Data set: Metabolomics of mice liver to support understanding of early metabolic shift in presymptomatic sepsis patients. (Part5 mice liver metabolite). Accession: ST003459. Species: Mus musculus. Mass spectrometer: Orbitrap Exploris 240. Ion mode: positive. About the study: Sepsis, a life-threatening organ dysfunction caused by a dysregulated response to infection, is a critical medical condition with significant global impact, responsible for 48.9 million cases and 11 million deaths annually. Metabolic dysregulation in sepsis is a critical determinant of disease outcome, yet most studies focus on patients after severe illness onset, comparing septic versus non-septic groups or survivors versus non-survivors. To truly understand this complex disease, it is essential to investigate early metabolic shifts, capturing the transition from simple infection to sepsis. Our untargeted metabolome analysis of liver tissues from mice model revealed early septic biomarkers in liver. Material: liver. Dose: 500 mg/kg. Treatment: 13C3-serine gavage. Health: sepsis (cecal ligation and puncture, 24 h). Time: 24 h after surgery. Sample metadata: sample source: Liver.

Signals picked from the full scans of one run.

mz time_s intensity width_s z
129.055 304 2.0e5 3 -
375.235 304 1.7e5 3 -
159.013 304 1.1e5 113 -
258.145 304 8.5e4 3 -
217.118 305 1.5e5 3 -
201.123 305 1.4e5 2 -
274.176 305 1.4e5 4 -
502.786 305 1.2e5 3 -
223.118 306 9.8e5 22 1
245.100 306 4.4e5 22 1
314.091 306 3.0e5 3 -
345.224 306 1.6e5 3 -
348.036 306 1.2e5 3 -
240.144 306 9.4e4 24 -
222.079 306 4.3e5 2 -
269.113 306 1.5e5 3 -
359.265 306 9.6e4 7 -
284.099 307 4.1e5 3 -
326.182 307 3.9e5 3 -
152.057 307 3.9e5 3 -
246.206 307 9.5e4 3 -
490.599 308 4.5e5 3 3
189.123 308 2.8e5 3 -
331.198 308 2.1e5 3 -
284.124 308 1.5e5 2 -
302.135 308 1.3e5 2 -
204.087 308 9.5e4 4 -
342.127 308 9.2e4 2 -
86.096 308 5.9e5 4 -
221.642 308 3.6e5 2 -
508.288 308 2.7e5 3 -
401.214 308 2.7e5 4 -
347.229 308 1.5e5 2 -
363.170 308 1.3e5 2 -
348.071 308 1.1e5 3 -
89.060 309 7.8e5 4 1
332.170 309 3.0e5 3 -
173.078 309 2.1e5 4 -
133.086 309 1.5e5 9 -
168.123 309 1.4e5 4 -
588.310 309 1.2e5 3 -
187.144 309 9.0e4 3 -
519.976 310 1.4e5 3 -
296.124 310 1.2e5 3 1
166.050 311 8.2e5 4 -
275.075 311 8.0e5 3 -
236.128 311 2.8e5 10 1
291.049 311 1.8e5 2 -
293.113 311 1.7e5 3 -
292.169 311 1.5e5 3 -
90.055 311 1.3e5 4 -
345.213 311 9.0e4 3 -
215.660 311 8.7e4 4 -
595.783 312 6.8e5 3 2
243.183 312 4.5e5 3 2
253.118 312 3.8e5 3 -
271.092 312 3.7e5 3 -
99.044 312 2.6e5 4 -
334.690 312 2.5e5 3 -
485.358 312 1.8e5 2 -
293.075 312 1.3e5 3 -
359.240 313 8.7e5 3 1
400.201 313 5.6e5 3 2
535.218 313 3.2e5 3 -
452.617 313 1.8e5 2 -
387.271 313 1.1e5 4 -
244.191 313 3.3e5 2 -
388.219 313 2.3e5 3 -
276.144 313 1.5e5 3 -
556.309 313 1.2e5 3 -
288.144 313 8.5e4 6 -
310.140 314 6.4e5 3 1
331.234 314 1.5e5 3 -
392.264 314 1.2e5 3 -
86.096 315 4.5e5 3 -
72.081 315 4.3e5 3 -
211.105 315 2.7e5 3 -
823.922 315 6.2e5 3 2
152.057 315 3.3e5 3 -
548.804 315 2.8e5 3 2
567.590 315 2.1e5 3 3
239.648 315 1.7e5 2 -
556.944 315 1.3e5 2 -
544.320 315 1.0e5 3 -
149.961 315 1.0e5 115 -
127.050 315 8.8e4 3 -
219.134 316 6.4e5 3 -
553.298 316 1.6e5 3 -
283.129 316 1.5e5 3 -
120.065 316 9.4e4 3 -
415.719 317 3.5e5 3 2
165.031 317 2.4e5 8 -
283.176 317 1.2e5 3 -
432.257 317 8.8e4 3 -
462.220 318 4.4e5 3 -
260.197 318 2.3e5 3 -
462.269 318 9.6e4 3 -
253.118 318 9.6e5 3 1
867.438 318 3.1e5 3 2
346.197 318 2.3e5 3 -
240.102 318 1.6e5 3 -
596.600 318 1.6e5 3 3
585.954 318 1.1e5 3 -
149.081 318 8.5e4 36 -
392.870 318 8.4e4 3 -
235.111 319 5.4e5 3 1
392.203 319 2.8e5 3 -
132.102 319 2.4e5 3 -
533.235 319 2.1e5 3 -
387.271 319 1.2e5 3 -
245.150 320 3.0e5 3 -
97.076 320 2.9e5 45 -
488.283 320 2.4e5 3 1
402.246 320 2.2e5 3 -
320.175 320 1.8e5 3 -
122.096 320 9.4e4 7 -
367.150 320 8.4e4 3 -
192.138 320 9.7e5 4 1
569.159 320 8.5e5 2 -
133.050 320 7.8e5 3 -
501.230 320 5.5e5 3 -
136.014 320 3.6e5 3 -
154.025 320 3.5e5 3 -
302.196 320 3.5e5 3 -
385.008 320 1.8e5 3 -
288.093 320 1.5e5 3 -
110.035 320 1.4e5 3 -
430.277 320 1.3e5 3 -
310.075 320 8.4e4 3 -
132.958 321 1.0e6 44 1
591.141 321 6.8e5 2 -
154.038 321 2.4e5 3 -
297.108 321 2.4e5 3 -
115.039 321 1.9e5 3 -
156.051 321 1.8e5 3 -
329.120 321 1.7e5 3 -
345.224 321 1.4e5 3 -
316.125 321 1.3e5 3 -
364.031 321 8.5e4 3 -
294.145 322 5.4e5 3 -
69.045 322 5.3e5 58 -
235.658 322 2.6e5 2 -
279.134 322 2.4e5 3 -
201.123 322 2.2e5 3 -
311.124 322 1.2e5 3 -
723.415 322 1.2e5 2 -
363.753 322 1.1e5 3 -
293.113 322 1.1e5 3 -
441.251 322 5.0e5 3 2
352.198 322 2.5e5 3 -
389.170 322 1.5e5 2 -
581.251 322 9.8e4 3 -
250.144 323 2.8e5 7 1
303.145 323 1.8e5 3 -
239.132 323 1.1e5 3 -
416.262 323 9.8e4 3 -
276.181 323 8.8e4 3 -
332.170 324 5.0e5 3 1
591.655 324 3.9e5 3 3
150.055 324 2.7e5 3 -
443.993 324 2.1e5 3 2
444.244 324 2.1e5 3 -
403.219 324 1.1e5 3 -
354.214 324 1.0e5 3 -
247.129 324 1.0e5 3 -
182.081 324 9.4e4 3 -
101.060 324 9.3e4 10 -
294.181 324 3.8e5 3 -
276.108 324 1.6e5 10 -
509.271 324 9.2e4 3 -
485.359 325 1.0e6 3 1
411.745 325 2.0e5 3 -
418.221 325 1.5e5 3 -
146.081 326 1.4e5 30 -
267.134 326 6.7e5 3 1
260.160 326 5.5e5 3 -
144.066 326 3.1e5 3 -
452.251 326 1.3e5 3 -
76.039 326 1.3e5 3 -
104.053 327 2.9e5 3 -
167.082 327 2.4e5 3 -
494.746 327 2.3e5 6 2
298.115 327 2.1e5 3 -
235.111 327 1.5e5 3 -
136.062 327 1.3e5 10 -
491.235 327 9.5e4 3 -
241.118 327 9.4e4 3 -
318.202 328 8.4e5 3 1
252.109 328 4.0e5 6 1
147.047 328 3.1e5 3 -
199.144 328 1.8e5 3 -
430.224 328 1.6e5 4 2
288.203 328 6.4e5 3 -
465.293 328 3.6e5 3 2
281.113 328 2.3e5 3 -
551.319 328 2.0e5 3 -
391.213 328 1.7e5 2 -
501.253 329 7.7e5 3 2
340.198 329 2.1e5 3 -
489.778 329 1.9e5 3 2
